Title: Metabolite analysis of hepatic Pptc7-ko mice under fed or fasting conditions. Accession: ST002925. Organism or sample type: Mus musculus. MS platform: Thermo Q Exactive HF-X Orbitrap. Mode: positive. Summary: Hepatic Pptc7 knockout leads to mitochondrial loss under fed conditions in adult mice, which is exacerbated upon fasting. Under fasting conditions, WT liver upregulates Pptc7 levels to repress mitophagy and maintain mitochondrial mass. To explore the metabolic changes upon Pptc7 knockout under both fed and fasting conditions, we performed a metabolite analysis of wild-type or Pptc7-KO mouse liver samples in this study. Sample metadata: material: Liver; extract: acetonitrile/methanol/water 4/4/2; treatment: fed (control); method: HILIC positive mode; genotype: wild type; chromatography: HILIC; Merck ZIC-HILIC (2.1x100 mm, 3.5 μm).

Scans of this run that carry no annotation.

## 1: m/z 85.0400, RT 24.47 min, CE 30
30-100%: [85.0401]
0-5%: [57.0341 57.0535 67.0547]

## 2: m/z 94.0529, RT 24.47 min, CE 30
30-100%: [94.0529 53.0267 52.0189 67.0423]
5-30%: [54.0345 70.0293 84.0323]
0-5%: [66.0344 92.0580 79.0547 79.0295 68.0374 83.0245 66.0470]

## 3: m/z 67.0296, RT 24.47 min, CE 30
30-100%: [67.0297]
0-5%: [65.0392]

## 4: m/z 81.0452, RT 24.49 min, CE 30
30-100%: [54.0345 81.0452]
0-5%: [79.0547 53.9981 53.0392]

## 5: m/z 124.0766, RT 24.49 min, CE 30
30-100%: [83.0608 83.0564]
5-30%: [82.0529 55.0461 76.9576 105.8841 81.8730]

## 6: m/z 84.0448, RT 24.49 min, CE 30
30-100%: [84.0449 56.0502]
0-5%: [53.0028]

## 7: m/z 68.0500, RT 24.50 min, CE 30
30-100%: [68.0501 68.0330]
5-30%: [68.0267]
0-5%: [67.0296]

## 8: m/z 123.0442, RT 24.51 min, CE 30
30-100%: [82.0530]
0-5%: [54.0644 51.3083 51.5102]

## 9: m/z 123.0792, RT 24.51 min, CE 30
30-100%: [82.0530]
0-5%: [90.4894 73.5594 101.2484 112.2885 70.7475 53.0712 97.1797 89.4280 70.7165 65.5283 65.7624 90.5184 86.6686]

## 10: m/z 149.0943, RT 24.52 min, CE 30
30-100%: [67.0296]
5-30%: [121.0284 108.0683 108.0558 65.0391 121.0394]
0-5%: [93.0338 107.0605 111.0442 132.0554 122.0711 79.0548 52.8953]

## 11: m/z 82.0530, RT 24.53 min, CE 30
30-100%: [82.0530 55.0378]
5-30%: [54.0344]

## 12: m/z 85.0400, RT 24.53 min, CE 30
30-100%: [85.0401]
0-5%: [57.0341 67.0548 57.0534 57.0705]

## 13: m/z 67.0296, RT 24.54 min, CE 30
30-100%: [67.0297]
0-5%: [67.0547 66.9936 67.0647]

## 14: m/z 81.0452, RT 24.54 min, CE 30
30-100%: [54.0345 81.0452]
0-5%: [79.0547 53.9981]

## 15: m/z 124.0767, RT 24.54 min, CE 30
30-100%: [83.0609 83.0563]
5-30%: [82.0530 112.1334 106.9010]

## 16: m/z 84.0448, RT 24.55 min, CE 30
30-100%: [84.0449 56.0502]
0-5%: [53.0028]

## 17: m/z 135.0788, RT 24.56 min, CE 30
30-100%: [93.0451 94.0529 135.0791]
5-30%: [84.0323 108.0432]
0-5%: [107.0857 95.0608 83.0244 68.0374 79.0547 108.0684 56.0376 81.0452 91.0546 120.0560 93.0702]

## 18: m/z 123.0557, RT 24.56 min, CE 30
30-100%: [82.0530]
0-5%: [123.0550 82.0784]

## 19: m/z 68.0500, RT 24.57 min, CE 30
30-100%: [68.0501 68.0330]
5-30%: [68.0267]
0-5%: [67.0297]

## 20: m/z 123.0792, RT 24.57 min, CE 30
30-100%: [82.0530]
0-5%: [123.0795 72.8813 85.8946 87.8930 101.0387]

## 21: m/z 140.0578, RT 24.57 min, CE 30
30-100%: [140.0578 58.0294 81.0214 99.0556]
5-30%: [69.9929 122.0474 99.0319]
0-5%: [57.0453 98.0715 122.0715]

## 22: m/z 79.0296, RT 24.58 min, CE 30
30-100%: [79.0296 52.0188]
5-30%: [53.0392 77.0391 53.0028]
0-5%: [51.0236 63.9983 53.9981 55.0185 61.0113 50.0157 63.9966]

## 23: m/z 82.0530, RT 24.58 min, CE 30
30-100%: [82.0531 55.0378 54.0344 67.0296]
5-30%: [53.9980]

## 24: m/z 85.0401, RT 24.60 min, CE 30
30-100%: [85.0401]
0-5%: [57.0535 57.0341 67.0548 68.0249 57.0453 57.0705 56.0501]

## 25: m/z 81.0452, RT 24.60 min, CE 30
30-100%: [54.0345 81.0452]
0-5%: [79.0547 53.9981]

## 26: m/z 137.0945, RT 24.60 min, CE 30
30-100%: [55.0423 137.0947]
5-30%: [54.0345 95.0607]
0-5%: [93.0702 96.0559 68.0500 95.0858 110.0714 91.0546 81.0704 109.0642 69.0453 120.0557 109.0764 68.0374 79.0549 119.0495 65.0492 75.0404 95.8662]

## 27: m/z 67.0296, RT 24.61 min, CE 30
30-100%: [67.0297]
0-5%: [65.0392]

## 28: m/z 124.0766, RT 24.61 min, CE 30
30-100%: [83.0608 83.0564]
5-30%: [82.0530]

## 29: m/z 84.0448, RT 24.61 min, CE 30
30-100%: [84.0449]
5-30%: [56.0502]
0-5%: [53.0029]

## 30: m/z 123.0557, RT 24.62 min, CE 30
30-100%: [82.0530]

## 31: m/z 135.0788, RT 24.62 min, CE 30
30-100%: [93.0451 94.0529 135.0791]
5-30%: [84.0322 108.0433 68.0373]
0-5%: [108.0683 95.0606 107.0855 83.0245 79.0546 93.0703 108.0557 120.0557 67.0423 56.0376 64.0615 73.9301 132.9315]

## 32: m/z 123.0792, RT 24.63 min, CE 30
30-100%: [82.0530]
0-5%: [107.2900 52.3278 60.3454 54.4158 77.5184 92.4576 92.1519 62.6822]

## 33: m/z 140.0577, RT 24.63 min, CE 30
30-100%: [58.0294 140.0578 81.0214]
5-30%: [99.0556 122.0475 69.9928 57.0453 99.0316]
0-5%: [98.0715 122.0714 124.8623 57.8880 52.9741 86.0383]

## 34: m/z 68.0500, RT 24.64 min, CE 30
30-100%: [68.0501 68.0330]
5-30%: [68.0267]
0-5%: [67.0296 68.0863]

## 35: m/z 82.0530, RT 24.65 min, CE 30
30-100%: [82.0530 55.0379 54.0344]
5-30%: [67.0296 79.0601 69.0878]

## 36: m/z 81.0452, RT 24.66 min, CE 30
30-100%: [54.0345 81.0452]
0-5%: [79.0547 53.9981 53.0392]

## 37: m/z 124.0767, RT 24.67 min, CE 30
30-100%: [83.0608 83.0564 82.0529]
5-30%: [119.8551 101.0759 58.9671 50.9419]

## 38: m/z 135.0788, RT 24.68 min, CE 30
30-100%: [94.0529 93.0451 135.0790]
5-30%: [84.0322 108.0432]
0-5%: [107.0857 95.0607 68.0374 83.0243 120.0558 108.0681 91.0546 79.0546 108.0641 67.0422 64.0632 130.9858 58.9472]

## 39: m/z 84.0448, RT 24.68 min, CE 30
30-100%: [84.0449]
5-30%: [56.0501]
0-5%: [53.0028]

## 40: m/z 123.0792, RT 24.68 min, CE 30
30-100%: [82.0530]
0-5%: [123.0791 85.8887 56.9406 115.9290 80.0115 102.9638]

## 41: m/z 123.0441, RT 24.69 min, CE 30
30-100%: [82.0530]

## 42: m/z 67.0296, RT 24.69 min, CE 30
30-100%: [67.0297]
0-5%: [65.0392]

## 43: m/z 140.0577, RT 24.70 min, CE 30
30-100%: [58.0294 140.0578 81.0214]
5-30%: [99.0556 99.0317 122.0475 69.9929]
0-5%: [57.0454 98.0715 53.0266 133.0508 56.0501 124.9620]

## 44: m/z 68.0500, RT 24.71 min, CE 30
30-100%: [68.0501 68.0330]
5-30%: [68.0267]
0-5%: [67.0296]

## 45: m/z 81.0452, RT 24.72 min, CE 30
30-100%: [54.0345 81.0452]
0-5%: [79.0547 53.9981]

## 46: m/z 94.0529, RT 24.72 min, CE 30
30-100%: [94.0530 53.0267 52.0189]
5-30%: [67.0423 54.0345 70.0294 84.0323]
0-5%: [66.0344 83.0245 66.0471 79.0547 68.0375 92.0579 79.0297 86.9091]

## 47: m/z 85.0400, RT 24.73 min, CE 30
30-100%: [85.0402]
0-5%: [67.0549 57.0342 57.0535]

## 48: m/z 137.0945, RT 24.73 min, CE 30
30-100%: [55.0423 137.0947]
5-30%: [54.0345 95.0607]
0-5%: [96.0559 93.0702 68.0500 81.0703 109.0638 68.0374 95.0859 91.0545 67.0549 110.0715 96.0685 56.0374]

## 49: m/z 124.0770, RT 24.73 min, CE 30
30-100%: [83.0608 83.0563 82.0530]
5-30%: [79.0412 78.8727 57.9660]

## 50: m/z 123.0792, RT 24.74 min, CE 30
30-100%: [82.0530]
0-5%: [123.0788 70.3073 69.8606 84.4694 106.3824]

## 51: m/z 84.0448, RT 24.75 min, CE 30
30-100%: [84.0449]
5-30%: [56.0501]
0-5%: [53.0028]
